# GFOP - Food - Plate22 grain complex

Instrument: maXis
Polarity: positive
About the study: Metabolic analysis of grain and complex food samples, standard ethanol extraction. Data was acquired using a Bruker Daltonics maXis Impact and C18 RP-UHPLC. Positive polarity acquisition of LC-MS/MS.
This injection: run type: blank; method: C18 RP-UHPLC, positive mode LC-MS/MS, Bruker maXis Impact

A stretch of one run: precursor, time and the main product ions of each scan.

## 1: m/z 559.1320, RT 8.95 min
73.047 4
224.057 5
225.059 7
300.066 5
301.067 9
356.069 6
357.066 5
358.071 7
559.133 100

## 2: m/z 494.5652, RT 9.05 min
494.485 5
494.566 100

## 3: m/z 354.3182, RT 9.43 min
75.027 4
86.098 9
117.073 4
124.999 14
184.073 100
185.078 5
256.266 4
264.269 61
265.270 14

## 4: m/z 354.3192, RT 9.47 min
113.078 4
117.073 8
124.999 11
184.072 100
264.270 46
265.272 9

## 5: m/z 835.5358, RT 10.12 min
81.070 1
95.087 2
109.100 1
123.118 2
124.999 1
137.133 1
184.073 100
185.076 6
239.236 4
245.227 1
263.238 2
313.272 2
337.279 1
575.504 69
576.506 30
577.514 7
832.584 8
833.592 7

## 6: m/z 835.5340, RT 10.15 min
95.086 1
123.119 1
124.999 1
184.073 100
185.076 6
186.077 1
239.236 3
245.225 1
263.235 3
313.274 3
575.503 65
576.508 29
577.510 6
832.587 9
833.587 6

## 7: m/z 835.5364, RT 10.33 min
81.070 1
85.102 2
95.086 2
109.101 4
123.118 2
124.999 2
133.098 2
137.133 2
161.135 1
175.149 1
184.073 84
185.077 5
186.077 2
221.228 1
239.238 4
263.235 4
264.238 2
313.272 5
337.274 2
575.505 100
576.509 44
577.510 7
578.520 2
832.589 7
833.589 6

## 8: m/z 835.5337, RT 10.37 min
109.102 2
123.117 3
124.999 2
135.116 1
149.132 2
151.147 1
175.148 1
184.073 78
185.075 4
186.075 2
239.236 5
245.222 2
263.234 5
264.241 1
264.262 2
313.274 3
337.270 2
575.503 100
576.506 42
577.511 7
832.582 6
833.589 6

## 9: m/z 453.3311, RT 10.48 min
187.036 100

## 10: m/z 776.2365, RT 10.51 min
149.046 7
167.057 15
184.073 75
223.063 41
224.063 6
225.042 11
281.048 11
282.051 7
285.004 19
286.010 8
297.083 10
299.062 44
300.062 12
301.057 11
341.020 5
355.068 100
356.070 43
357.065 22
359.029 41
360.032 20
371.102 35
372.101 14
373.083 9
415.037 7
429.089 27
430.082 7
431.090 6
445.120 6

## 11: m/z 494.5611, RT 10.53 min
187.038 7
242.248 4
270.278 4
318.788 3
336.803 3
453.329 4
492.548 3
494.561 100

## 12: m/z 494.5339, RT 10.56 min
187.039 10
318.794 3
426.808 3
453.336 4
494.538 100

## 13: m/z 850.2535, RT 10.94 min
149.046 5
167.055 7
223.064 31
224.065 4
225.044 11
281.051 11
285.009 14
297.084 9
299.062 39
300.064 10
301.057 5
341.019 5
355.071 100
356.071 33
357.068 24
358.072 4
359.028 40
360.029 18
361.027 6
371.101 34
372.103 17
373.094 13
374.095 4
429.088 23
430.089 10
431.082 6
445.121 11
446.122 8

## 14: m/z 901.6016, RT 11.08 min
823.550 4
899.127 4
901.603 100

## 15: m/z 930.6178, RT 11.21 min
87.044 3
417.244 4
533.339 3
534.340 2
591.368 4
707.453 6
765.496 3
823.526 4
877.729 3
930.619 100

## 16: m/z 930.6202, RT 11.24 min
87.045 4
475.283 3
533.332 2
591.375 4
649.423 4
650.415 3
707.459 5
765.500 3
823.536 3
877.728 5
930.619 100

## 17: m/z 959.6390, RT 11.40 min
200.121 5
475.275 3
533.325 3
591.363 3
649.412 5
707.457 5
708.452 3
765.477 4
823.532 4
877.722 3
881.577 3
903.727 3
903.782 3
957.668 5
959.641 100

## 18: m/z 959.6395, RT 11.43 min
87.045 3
157.123 3
200.120 6
229.140 3
475.291 3
533.325 3
534.331 3
707.457 4
765.498 3
840.876 4
903.739 4
904.740 3
957.170 4
959.638 100

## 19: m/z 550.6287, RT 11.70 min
548.600 4
550.628 100

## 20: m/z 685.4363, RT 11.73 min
671.774 2
685.437 100

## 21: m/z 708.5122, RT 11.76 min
439.208 9
495.266 64
496.270 23
497.269 6
551.258 4
551.328 100
552.332 35
553.340 5
607.393 87
608.308 3
608.394 42
609.395 8
644.596 2
663.455 100
664.457 43
665.463 9
705.440 5
706.139 3
708.519 4

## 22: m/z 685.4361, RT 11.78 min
685.260 1
685.436 100

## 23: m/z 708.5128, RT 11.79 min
184.068 2
383.140 1
439.203 11
440.207 4
495.185 2
495.265 68
496.271 21
497.279 3
551.224 2
551.328 100
552.330 39
553.336 7
607.392 91
608.311 1
608.392 49
609.396 9
610.402 1
644.597 2
663.453 80
664.457 42
665.461 9
687.473 1
706.500 2
708.509 2

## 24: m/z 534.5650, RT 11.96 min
254.244 1
264.268 1
270.316 3
281.294 13
282.279 100
283.283 12
299.306 18
300.307 3
310.314 1
426.795 1
531.382 1
534.562 13

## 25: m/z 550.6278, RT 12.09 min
550.526 4
550.630 100

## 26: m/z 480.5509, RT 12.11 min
480.552 100

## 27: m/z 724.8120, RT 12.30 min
452.289 8
533.320 7
539.848 9
685.436 76
686.438 28
709.487 7
710.148 10
724.808 100

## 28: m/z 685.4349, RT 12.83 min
683.451 5
685.434 100
